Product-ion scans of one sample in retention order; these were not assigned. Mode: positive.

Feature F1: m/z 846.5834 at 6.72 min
518.321  100
519.323  21
104.108  20
459.251  19
460.245  8
520.334  6
496.333  5
195.110  4
184.077  3
544.335  3
339.285  3
571.349  3
201.167  2
207.065  2
258.128  2
298.155  2
480.309  2
683.244  2
727.312  2
136.074  2
597.273  2
368.199  2

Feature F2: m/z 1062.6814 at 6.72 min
496.340  100
497.341  27
104.107  14
518.329  10
184.074  8
480.307  7
498.342  4
481.316  2
121.027  2
478.311  2

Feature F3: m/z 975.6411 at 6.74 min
496.339  100
497.342  27
184.071  11
496.285  11
518.321  9
498.349  8
104.105  5
393.265  5
185.083  4
442.229  3
479.343  3
606.297  3
257.145  3
480.310  3
519.335  2
280.272  2
367.354  2
479.384  2
407.238  2
544.348  2
409.342  2

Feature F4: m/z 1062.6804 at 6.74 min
496.339  100
497.346  24
480.308  13
104.108  8
498.341  8
518.324  6
339.291  5
481.310  5
184.072  5
462.296  4
544.341  3
485.250  2

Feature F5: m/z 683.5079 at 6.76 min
683.507  100
681.490  1
214.140  1
279.236  1
298.248  1
351.249  1
281.242  1
348.291  1
184.074  1
280.236  1
146.984  1
297.236  1
147.077  1
544.334  1
581.347  1
340.290  1
163.156  1
147.115  1
139.077  1
249.163  1
267.180  1
309.168  1
443.300  1
456.365  1
416.322  1
109.085  1
202.091  1
216.119  1
325.178  1
387.314  1

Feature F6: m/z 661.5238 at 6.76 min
279.232  100
261.220  27
280.236  24
297.241  21
109.100  8
485.356  8
262.226  8
173.115  6
243.211  6
123.118  5
177.160  5
179.140  4
311.258  4
161.130  4
329.267  4
195.133  4
177.128  4
209.157  3
165.161  3
223.172  3
149.134  3
486.363  3
165.125  3
293.252  3
188.141  3
191.146  3
79.057  2
137.132  2
483.334  2
279.177  2
119.083  2
127.073  2
135.083  2
221.188  2
187.149  2

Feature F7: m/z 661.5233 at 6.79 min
279.231  100
297.240  24
261.222  22
280.234  18
109.102  7
135.119  7
243.211  7
137.129  6
298.246  6
329.264  6
95.085  6
147.115  6
149.130  5
262.222  5
121.102  4
93.070  4
485.354  4
139.111  4
281.241  4
161.135  3
155.107  3
209.152  3
123.116  3
143.107  3
181.113  3
312.257  3
175.151  3
223.164  3
104.109  3
191.183  3
467.348  3
151.146  3
149.094  3
311.251  2
177.170  2
179.141  2

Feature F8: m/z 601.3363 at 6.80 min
341.303  100
199.020  25
155.013  22
165.090  20
342.297  19
167.070  16
261.036  13
173.020  12
154.993  11
341.121  10
151.074  9
109.102  9
159.033  9
207.100  8
424.319  8
165.119  7
267.267  7
585.404  7
187.154  6
195.103  6
181.095  6
193.196  6
99.010  5
217.049  5
285.162  5
293.118  5
205.085  5
453.315  5
97.100  5
286.269  5
423.274  5
489.301  5
599.344  5
204.177  5
208.092  5
335.093  5

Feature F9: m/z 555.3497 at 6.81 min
123.044  100
347.255  43
147.043  31
361.311  29
348.263  17
362.310  13
151.077  12
191.100  12
423.243  10
124.046  9
95.088  8
214.123  6
361.259  6
165.090  6
319.258  6
181.013  6
141.025  6
203.022  6
225.216  6
355.295  6
137.096  6
251.145  6
437.187  6
221.185  6
229.018  6
363.275  6
396.312  6
461.188  6
422.254  6
553.286  5
219.074  5
148.001  5
263.054  5
217.214  5
137.067  5
187.148  5

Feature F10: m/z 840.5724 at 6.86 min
544.337  100
485.265  30
104.108  28
545.340  25
522.358  8
486.266  7
546.340  4
184.073  4
545.281  3
523.356  2

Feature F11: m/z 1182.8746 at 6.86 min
522.357  100
523.359  25
544.336  22
524.371  11
545.298  5
522.271  5
104.107  5
347.246  4
519.209  4
447.274  4
558.371  4
480.347  3
1104.519  3
622.028  3
956.485  3

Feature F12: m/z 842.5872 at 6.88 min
544.337  100
545.344  30
104.107  22
485.267  21
486.272  7
546.336  4
522.363  3
544.255  3

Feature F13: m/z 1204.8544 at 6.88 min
544.338  100
522.352  21
545.339  16
523.353  9
545.292  7
547.318  5
283.071  5
409.357  4
104.108  4
490.334  4

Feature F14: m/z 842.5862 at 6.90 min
544.338  100
104.107  37
485.265  32
545.343  20
486.269  8
105.110  4
546.338  4
184.079  3
277.220  3
522.346  2
483.251  2
185.130  2

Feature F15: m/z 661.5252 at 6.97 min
279.232  100
483.381  47
484.391  21
243.218  16
659.420  15
173.116  15
261.218  13
217.029  12
135.116  11
123.110  10
280.234  9
181.087  9
151.144  9
189.111  8
297.227  8
149.135  8
277.215  8
305.253  7
145.105  7
180.188  7
355.220  7
298.243  6
485.385  6
487.343  6
121.100  6
175.086  5
81.071  5
275.178  5
199.115  5
228.162  5
108.091  5
159.106  5
482.375  5
515.116  5
293.144  5
344.216  5

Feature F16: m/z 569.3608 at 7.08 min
123.044  100
361.273  48
147.044  34
375.329  20
124.045  11
376.327  10
362.275  9
137.061  8
219.068  8
189.052  8
458.334  6
333.285  6
385.271  5
393.334  5
149.060  5
427.282  5
187.081  4
148.045  4
141.018  4
199.044  4
193.118  4
217.052  4
165.092  4
179.102  3
161.058  3
277.220  3
249.180  3
119.086  3
162.064  3
190.059  3
409.269  3
399.330  3
263.199  3
398.273  3
393.286  3
111.044  3

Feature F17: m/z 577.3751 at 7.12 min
137.059  100
177.092  66
203.067  26
161.060  24
233.085  21
138.060  15
163.074  14
191.107  12
141.014  11
466.341  10
95.087  8
131.035  8
202.063  8
277.071  7
140.995  7
135.115  7
162.059  6
111.121  6
192.110  6
151.069  5
259.069  5
177.061  5
385.345  5
234.087  5
201.051  5
121.066  5
403.349  5
279.089  5
161.121  5
178.096  5
218.199  5
151.039  5
159.117  5
534.259  5
424.320  4
137.130  4

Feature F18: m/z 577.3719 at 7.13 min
137.060  100
177.091  55
161.059  26
203.068  24
191.104  17
233.078  15
163.075  14
277.069  12
138.062  11
178.098  7
466.346  7
201.088  7
95.088  6
465.337  6
141.018  5
109.101  5
215.113  5
189.094  5
241.120  5
123.117  4
467.341  4
179.101  4
133.098  4
202.069  4
279.086  4
192.111  4
161.133  4
301.143  4
203.099  4
468.346  4
235.090  3
295.074  3
367.326  3
93.064  3
205.097  3
278.073  3

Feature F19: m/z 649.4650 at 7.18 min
649.461  100
337.223  13
279.237  11
471.340  9
187.120  8
140.073  8
301.136  7
181.089  7
469.330  7
231.067  6
169.089  6
318.107  6
195.138  6
243.144  6
282.112  6
184.891  6
353.226  6
472.342  6
263.240  6
120.079  5
154.104  5
189.129  5
197.061  5
344.142  5
114.094  5
199.020  5
201.160  5
335.219  5
320.230  5
399.196  5
515.248  5

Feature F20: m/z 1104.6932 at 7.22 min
482.323  100
483.324  32
341.302  18
464.309  15
342.318  5
465.308  4
484.324  3
310.311  2
482.225  2

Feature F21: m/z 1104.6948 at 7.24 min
482.324  100
483.322  19
341.296  15
464.318  10
342.306  5
504.323  5
524.374  4
184.072  4
621.436  4
421.268  3
465.309  3
484.345  3
308.080  3
448.385  3
547.347  3
216.076  3
581.243  2
208.060  2
499.301  2
662.409  2
310.303  2
447.260  2

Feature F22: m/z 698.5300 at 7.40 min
346.272  100
347.271  22
375.247  19
347.216  11
376.255  4
306.275  4
695.508  3
348.222  3
348.279  3
349.236  3
165.085  2

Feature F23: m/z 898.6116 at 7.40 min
546.356  100
547.352  28
104.107  27
487.284  20
548.358  7
488.287  5
546.269  4
183.112  4
489.278  4
105.112  3
487.138  3
646.774  3
89.059  3
220.056  3
465.207  3
719.588  3
402.233  3
173.131  3
225.111  3
544.401  2
533.425  2
574.284  2

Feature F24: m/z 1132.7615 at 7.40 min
524.370  100
525.377  40
546.350  19
104.107  10
547.351  6
184.068  5
526.370  5
227.203  4
487.275  4
524.261  3
279.223  3
888.725  3
568.235  3
133.081  3
700.730  3
522.372  3

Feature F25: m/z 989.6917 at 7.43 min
524.372  100
525.380  25
184.073  10
526.369  8
359.203  5
120.054  5
524.266  5
217.104  5
347.298  5
157.121  4
641.396  4
184.049  4
297.238  4
974.582  4
329.270  4
415.205  4
633.356  4
987.563  4
104.109  4
105.113  4
546.353  4
700.341  4
313.120  4
375.106  4
408.203  4
87.098  4
522.290  4

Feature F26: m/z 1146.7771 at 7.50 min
524.375  100
525.376  16
104.109  10
526.385  7
524.304  7
646.400  6
213.120  6
216.147  6
786.533  5
550.405  5
467.345  5
1141.455  5
508.336  5
1074.209  5
365.158  4
506.364  4
523.330  4
573.381  4

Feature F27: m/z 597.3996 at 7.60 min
123.046  100
403.356  52
147.044  44
389.298  24
165.091  17
404.360  16
217.052  16
171.115  15
468.352  14
145.100  13
151.080  12
427.348  12
124.046  11
208.119  11
421.322  9
189.057  8
141.095  8
207.213  8
161.136  8
197.136  8
403.300  8
219.068  7
405.359  7
492.241  7
438.323  7
184.121  7
404.320  7
123.119  7
149.060  7
262.266  7
165.055  7
227.178  7
240.147  7
83.087  6
461.359  6
85.956  6

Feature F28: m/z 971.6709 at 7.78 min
199.020  100
617.404  67
618.404  28
377.258  22
619.403  10
441.330  8
378.264  8
200.029  8
617.314  8
459.376  7
337.275  7
441.303  5
866.365  5
240.046  4
480.264  4
460.375  4
169.011  4
383.371  4
311.273  4
395.319  3
265.182  3
613.408  3
155.111  3
229.046  3
660.498  3
618.248  3
480.326  3
519.340  3
187.110  3
237.104  3
147.043  3
284.172  3
474.191  3
201.029  3
620.411  3

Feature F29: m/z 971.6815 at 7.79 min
199.021  100
617.399  62
377.268  37
459.389  18
618.410  17
460.380  12
441.327  9
378.273  8
620.393  7
197.137  6
200.021  5
383.376  5
614.320  5
441.370  5
414.371  4
419.273  4
211.091  4
242.200  4
277.214  4
184.081  4
195.141  4
261.221  4
683.289  4
619.412  4
663.308  4
310.113  4
488.247  4
969.505  4

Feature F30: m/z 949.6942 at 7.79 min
383.367  100
337.275  33
263.237  25
384.371  24
401.376  16
245.228  14
243.207  12
338.277  11
257.228  11
377.272  10
203.177  9
264.241  8
249.257  7
221.231  7
381.354  6
177.157  6
299.277  6
355.287  6
179.180  5
250.017  5
327.304  5
163.144  4
383.269  4
231.215  4
120.091  4
165.164  4
295.225  4
400.342  4
148.124  4
327.214  4
113.091  4
191.188  4
246.231  4
176.146  4
583.440  4
515.341  4

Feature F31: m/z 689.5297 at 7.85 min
377.267  100
335.254  24
378.270  18
336.256  6
331.231  4
379.271  3

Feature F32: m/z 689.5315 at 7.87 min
377.266  100
335.256  29
378.271  26
332.227  7
331.220  6
336.257  5
379.275  3

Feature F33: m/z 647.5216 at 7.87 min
335.257  100
471.377  30
336.257  21
331.221  12
472.381  12
332.232  10
645.432  8
469.354  7
199.022  5
333.236  5
335.174  5
348.291  4
211.146  4
86.096  4
470.336  4
331.181  3
277.207  3
137.125  3
349.288  3
377.268  3
631.418  3
116.039  3
133.064  3
209.121  3
283.246  3
216.166  3
337.254  3
579.233  3
290.147  3
217.114  3
237.139  3
304.214  3
539.179  3
283.121  3
371.103  3
155.087  2

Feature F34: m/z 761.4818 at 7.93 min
761.484  100
184.072  21
664.438  12
335.273  5
182.080  5
377.265  4
264.143  4
718.463  4
134.076  4
602.405  4
618.433  3
185.079  3
759.835  3
121.100  3
378.276  3
454.298  3
263.146  3
133.085  2
298.270  2
433.199  2
438.230  2
119.061  2
173.044  2
183.073  2
309.192  2
717.393  2

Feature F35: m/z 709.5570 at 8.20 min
353.266  100
379.280  92
354.269  21
380.280  19
377.265  7
707.479  5
355.274  4
184.076  3
351.254  3
133.085  3
349.207  3
706.457  3
381.289  3
361.249  3
152.117  2
306.266  2
707.421  2
349.859  2
350.208  2
496.264  2
293.248  2
489.352  2
129.088  2

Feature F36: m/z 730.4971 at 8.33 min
306.279  100
379.281  96
377.264  61
307.280  23
378.266  14
291.224  7
184.067  7
379.229  6
375.254  5
277.212  5
451.315  5
380.295  4
728.444  4
307.226  4
217.121  4
441.263  4
79.057  4
103.076  4
86.096  4
727.496  4
89.061  3
149.139  3
185.136  3
190.126  3
282.189  3
333.249  3
102.098  3
137.097  3
299.145  3
325.213  3
643.462  3
411.241  3
511.334  3
372.288  3
159.093  3
208.146  3

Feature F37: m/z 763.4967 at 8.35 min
763.498  100
184.072  16
405.304  8
379.279  7
666.445  6
667.450  5
719.469  4
424.335  3
760.502  3
406.298  3
745.505  3
465.300  2
620.447  2
403.280  2
761.479  2
125.000  2
761.421  2
133.084  2
380.284  2
398.199  2
263.138  2
571.419  2
395.318  2
192.068  2
279.144  2
177.172  2
475.360  2
161.119  2
407.310  2
641.458  2
760.582  2
185.078  2
405.219  2
171.092  2
286.127  2
109.064  2

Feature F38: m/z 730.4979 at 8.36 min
306.278  100
377.266  70
379.281  68
307.284  44
378.294  13
378.273  12
133.084  9
375.249  7
380.282  7
205.143  6
431.209  6
113.099  5
317.256  5
229.111  4
95.087  4
308.290  4
379.196  4
217.147  4
255.191  4
169.106  4
184.071  4
436.320  4
338.091  4
103.061  4
247.077  4
285.227  4
177.111  4
259.162  4
470.107  4
369.210  4

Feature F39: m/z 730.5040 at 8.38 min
306.277  100
307.280  35
377.263  16
379.279  9
167.105  8
279.228  8
184.074  8
199.019  6
165.124  6
251.153  6
297.251  6
433.127  6
289.211  6
359.132  5
306.217  5
378.293  5
147.102  5
151.118  5
191.123  5
264.230  5
142.937  4
178.046  4
417.296  4
177.112  4
209.100  4
311.249  4
727.445  4

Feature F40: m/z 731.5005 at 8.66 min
306.277  100
713.495  17
184.071  16
133.085  14
307.283  12
321.240  11
697.463  10
695.473  9
377.258  9
418.207  8
123.079  8
142.024  7
729.466  7
91.056  7
280.136  7
379.261  6
714.475  6
360.204  6
162.053  6
402.321  6
604.396  6
159.118  6
272.168  6
111.085  6
207.102  6
193.135  5
219.106  5
153.129  5
175.122  5
425.270  5
89.064  5
165.130  5
296.234  5
219.208  5
250.155  5
375.154  5

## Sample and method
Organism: Mus musculus
Instrument: maXis
Preparation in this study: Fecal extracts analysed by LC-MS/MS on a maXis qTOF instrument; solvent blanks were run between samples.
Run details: time: 48 hours; material: feces; treatment: antibiotics (ampicillin, vancomycin, neomycin, metronidazole) and bile acid gavage; method: maXis qTOF, LC-MS/MS
Data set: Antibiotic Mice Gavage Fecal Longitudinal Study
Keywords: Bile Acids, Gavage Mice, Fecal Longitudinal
